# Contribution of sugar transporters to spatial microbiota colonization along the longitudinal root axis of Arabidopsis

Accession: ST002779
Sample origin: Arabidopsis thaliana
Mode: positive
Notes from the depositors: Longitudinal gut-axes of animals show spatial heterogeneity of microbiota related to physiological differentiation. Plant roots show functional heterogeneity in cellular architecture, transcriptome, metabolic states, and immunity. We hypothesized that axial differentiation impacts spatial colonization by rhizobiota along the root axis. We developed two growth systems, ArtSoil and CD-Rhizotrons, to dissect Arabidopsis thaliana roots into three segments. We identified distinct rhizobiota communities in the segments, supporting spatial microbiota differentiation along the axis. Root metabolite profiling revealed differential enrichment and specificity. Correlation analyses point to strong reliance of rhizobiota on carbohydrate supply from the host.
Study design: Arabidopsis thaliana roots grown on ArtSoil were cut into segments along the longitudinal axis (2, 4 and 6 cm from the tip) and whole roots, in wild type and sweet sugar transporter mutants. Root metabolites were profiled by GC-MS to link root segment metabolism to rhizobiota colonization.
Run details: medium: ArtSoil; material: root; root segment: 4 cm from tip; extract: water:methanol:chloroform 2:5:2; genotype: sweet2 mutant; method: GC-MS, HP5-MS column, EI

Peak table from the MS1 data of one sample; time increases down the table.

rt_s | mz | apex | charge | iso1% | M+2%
519 | 104.0 | 1.2e4 | - | - | -
519 | 175.0 | 1.1e4 | - | - | -
519 | 297.1 | 8.4e3 | - | - | -
519 | 70.1 | 8.1e3 | - | - | -
519 | 91.0 | 7.0e3 | - | - | -
519 | 60.1 | 6.2e3 | - | - | -
519 | 106.0 | 5.8e3 | - | - | -
519 | 224.1 | 5.1e3 | - | - | -
519 | 251.9 | 3.4e3 | - | - | -
519 | 96.0 | 2.9e3 | - | - | -
519 | 83.0 | 2.4e3 | - | - | -
519 | 281.0 | 2.2e3 | - | - | -
519 | 186.9 | 2.1e3 | - | - | -
519 | 197.0 | 1.9e4 | 1 | 13 | -
519 | 239.0 | 1.5e4 | 1 | 24 | 29
519 | 145.0 | 1.5e4 | - | - | -
519 | 120.0 | 1.3e4 | - | - | -
519 | 176.0 | 8.9e3 | - | - | -
519 | 161.0 | 8.0e3 | - | - | -
519 | 387.1 | 7.5e3 | 1 | 37 | 23
519 | 126.0 | 7.4e3 | - | - | -
519 | 287.0 | 7.3e3 | 1 | 15 | 5
519 | 113.0 | 7.1e3 | - | - | -
519 | 89.8 | 5.9e3 | - | - | -
519 | 237.0 | 5.7e3 | - | - | -
519 | 92.9 | 2.9e3 | - | - | -
519 | 295.1 | 2.6e3 | - | - | -
519 | 311.1 | 2.3e3 | - | - | -
519 | 162.0 | 2.3e3 | - | - | -
519 | 92.0 | 2.0e3 | - | - | -
520 | 143.0 | 3.3e3 | - | - | -
522 | 224.0 | 3.9e3 | - | - | -
522 | 238.0 | 2.4e3 | - | - | -
522 | 175.0 | 4.9e3 | - | - | -
522 | 217.1 | 2.5e3 | - | - | -
522 | 247.1 | 2.2e3 | 1 | 18 | -
523 | 146.1 | 1.2e4 | - | - | -
523 | 144.1 | 3.5e3 | - | - | -
523 | 116.0 | 3.4e3 | - | - | -
524 | 101.0 | 4.6e3 | - | - | -
524 | 172.0 | 2.1e3 | - | - | -
524 | 173.0 | 1.0e4 | 1 | 21 | -
524 | 129.0 | 5.5e3 | - | - | -
524 | 110.0 | 5.2e3 | - | - | -
524 | 229.0 | 2.5e3 | - | - | -
525 | 181.0 | 1.4e4 | 1 | 11 | -
525 | 155.0 | 1.1e4 | - | - | -
525 | 137.0 | 3.7e3 | 1 | 14 | 24
525 | 164.9 | 2.2e3 | - | - | -
525 | 171.0 | 8.4e3 | - | - | -
525 | 163.0 | 4.8e3 | 1 | 14 | -
525 | 143.0 | 2.2e3 | - | - | -
526 | 198.0 | 3.5e3 | - | - | -
526 | 83.1 | 2.0e3 | - | - | -
526 | 68.0 | 2.0e3 | - | - | -
527 | 211.1 | 4.6e3 | 1 | 21 | -
527 | 183.0 | 1.5e4 | - | - | -
528 | 341.0 | 5.1e3 | 1 | 29 | 27
528 | 429.1 | 3.0e3 | 1 | 35 | 29
529 | 231.1 | 4.2e3 | - | - | -
530 | 180.0 | 1.6e4 | 1 | 17 | 6
530 | 136.0 | 8.4e3 | 1 | 16 | 6
530 | 106.0 | 5.1e3 | - | - | -
532 | 129.0 | 3.5e3 | - | - | -
532 | 117.0 | 1.5e4 | - | - | -
532 | 100.0 | 1.3e4 | - | - | -
532 | 220.1 | 7.7e3 | 1 | 25 | 7
532 | 146.1 | 7.0e3 | - | - | -
532 | 132.0 | 6.0e3 | - | - | -
532 | 260.1 | 4.7e3 | 1 | 26 | 17
532 | 233.1 | 4.4e3 | - | - | -
532 | 86.1 | 3.8e3 | - | - | -
532 | 101.0 | 3.3e3 | - | - | -
532 | 128.0 | 2.8e3 | - | - | -
532 | 118.0 | 2.6e3 | - | - | -
532 | 232.1 | 1.5e4 | - | - | -
532 | 133.0 | 6.1e3 | - | - | -
532 | 170.0 | 4.3e3 | - | - | -
532 | 114.1 | 2.7e3 | - | - | -
532 | 156.1 | 2.3e3 | - | - | -
533 | 116.1 | 4.0e3 | - | - | -
534 | 115.1 | 1.2e4 | - | - | -
534 | 216.1 | 7.3e3 | - | - | -
534 | 108.6 | 2.3e3 | - | - | -
534 | 217.0 | 2.2e3 | - | - | -
535 | 429.1 | 2.2e3 | 1 | 46 | -
536 | 341.0 | 4.5e3 | 1 | 36 | 24
536 | 156.1 | 2.7e3 | - | - | -
538 | 110.0 | 4.0e3 | 1 | 10 | -
538 | 225.0 | 2.2e3 | 1 | 18 | 21
540 | 117.0 | 7.8e3 | - | - | -
540 | 112.0 | 6.7e3 | - | - | -
540 | 256.0 | 5.2e3 | 1 | 13 | -
540 | 162.0 | 3.9e3 | - | - | -
540 | 132.1 | 2.9e3 | - | - | -
540 | 118.0 | 2.3e3 | - | - | -
541 | 86.0 | 9.5e3 | - | - | -
541 | 100.1 | 7.3e3 | - | - | -
541 | 276.1 | 6.2e3 | - | - | -
541 | 277.1 | 2.1e3 | - | - | -
541 | 249.1 | 6.0e3 | - | - | -
541 | 250.1 | 2.5e3 | 1 | 28 | -
542 | 133.0 | 7.8e3 | - | - | -
542 | 61.0 | 2.4e3 | - | - | -
542 | 172.0 | 9.4e3 | - | - | -
542 | 173.0 | 6.7e3 | - | - | -
542 | 129.0 | 6.4e3 | - | - | -
542 | 116.0 | 4.5e3 | - | - | -
542 | 218.1 | 2.9e3 | - | - | -
542 | 115.0 | 2.1e3 | - | - | -
543 | 183.0 | 3.9e3 | - | - | -
543 | 156.1 | 2.7e3 | - | - | -
543 | 217.1 | 2.6e3 | - | - | -
545 | 266.9 | 2.2e3 | - | - | -
545 | 345.0 | 2.1e3 | 1 | 28 | -
546 | 207.0 | 7.8e3 | 1 | 23 | 23
546 | 191.0 | 2.5e3 | - | - | -
546 | 250.9 | 2.2e3 | 1 | 21 | -
546 | 310.9 | 2.6e3 | 1 | 26 | -
546 | 116.0 | 3.7e3 | - | - | -
546 | 240.1 | 3.0e3 | - | - | -
547 | 115.0 | 2.2e3 | - | - | -
548 | 131.0 | 1.1e4 | - | - | -
548 | 71.1 | 2.2e3 | - | - | -
548 | 113.0 | 2.5e3 | - | - | -
549 | 254.1 | 3.1e3 | 1 | 27 | 12
549 | 180.0 | 6.2e3 | 1 | 22 | 12
549 | 136.0 | 2.4e3 | - | - | -
551 | 129.0 | 2.8e3 | - | - | -
552 | 341.0 | 3.0e3 | 1 | 37 | -
553 | 183.0 | 3.5e3 | - | - | -
555 | 115.0 | 2.1e3 | - | - | -
556 | 116.0 | 3.0e3 | - | - | -
556 | 227.1 | 1.9e4 | 1 | 15 | 5
556 | 100.0 | 7.3e3 | - | - | -
556 | 202.0 | 4.8e3 | 1 | 19 | 15
556 | 186.0 | 3.7e3 | 1 | 17 | -
557 | 189.0 | 6.7e3 | - | - | -
557 | 205.1 | 2.6e3 | 1 | 20 | -
557 | 102.0 | 2.2e3 | - | - | -
557 | 293.1 | 2.0e3 | - | - | -
557 | 292.1 | 5.6e3 | - | - | -
557 | 103.0 | 4.6e3 | - | - | -
558 | 117.0 | 4.2e3 | - | - | -
558 | 101.0 | 3.1e3 | - | - | -
558 | 341.0 | 7.5e3 | 1 | 35 | 25
558 | 429.1 | 4.1e3 | - | - | -
558 | 430.1 | 2.1e3 | - | - | -
558 | 222.0 | 2.0e3 | - | - | -
559 | 184.0 | 1.8e4 | 1 | 14 | 8
559 | 174.0 | 3.8e3 | - | - | -
560 | 285.1 | 7.1e3 | 1 | 21 | 13
560 | 86.0 | 3.0e3 | - | - | -
560 | 227.0 | 2.1e3 | 1 | 18 | -
561 | 241.1 | 1.2e4 | 1 | 23 | 12
561 | 256.1 | 6.9e3 | - | - | -
561 | 255.1 | 6.7e3 | - | - | -
561 | 99.0 | 5.4e3 | - | - | -
561 | 113.0 | 2.9e3 | - | - | -
561 | 257.0 | 2.4e3 | - | - | -
562 | 143.0 | 2.1e3 | - | - | -
562 | 245.0 | 1.5e4 | 1 | 23 | 10
563 | 341.0 | 3.3e3 | 1 | 37 | 29
565 | 103.0 | 4.5e3 | - | - | -
567 | 357.0 | 2.3e3 | 1 | 30 | -
567 | 281.0 | 1.2e4 | 1 | 26 | 20
567 | 355.1 | 1.0e4 | - | - | -
567 | 267.0 | 9.2e3 | 1 | 30 | 23
567 | 443.2 | 8.5e3 | 1 | 46 | -
567 | 217.1 | 4.9e3 | - | - | -
567 | 356.0 | 4.2e3 | - | - | -
567 | 445.1 | 3.1e3 | 1 | 31 | 13
570 | 132.1 | 1.5e4 | - | - | -
570 | 119.0 | 2.5e3 | - | - | -
570 | 61.0 | 2.0e3 | - | - | -
571 | 171.1 | 3.6e3 | - | - | -
571 | 187.1 | 2.9e3 | - | - | -
571 | 105.0 | 2.5e3 | - | - | -
571 | 110.1 | 1.4e4 | - | - | -
571 | 95.1 | 1.4e4 | - | - | -
571 | 96.1 | 1.4e4 | - | - | -
571 | 70.1 | 1.3e4 | - | - | -
571 | 82.1 | 1.1e4 | - | - | -
571 | 67.0 | 8.5e3 | - | - | -
571 | 157.1 | 7.4e3 | 1 | 16 | 29
571 | 81.1 | 7.4e3 | - | - | -
571 | 86.1 | 4.6e3 | - | - | -
571 | 143.1 | 2.8e3 | - | - | -
571 | 153.1 | 2.3e3 | - | - | -
571 | 141.0 | 2.0e3 | - | - | -
573 | 241.0 | 7.2e3 | 1 | 26 | 10
573 | 256.0 | 2.0e3 | 1 | 30 | -
576 | 193.0 | 2.1e3 | - | - | -
576 | 115.1 | 1.1e4 | - | - | -
576 | 217.1 | 9.4e3 | - | - | -
576 | 146.1 | 5.8e3 | - | - | -
576 | 119.0 | 4.5e3 | - | - | -
576 | 86.0 | 4.3e3 | - | - | -
576 | 70.0 | 3.9e3 | - | - | -
576 | 135.0 | 3.4e3 | - | - | -
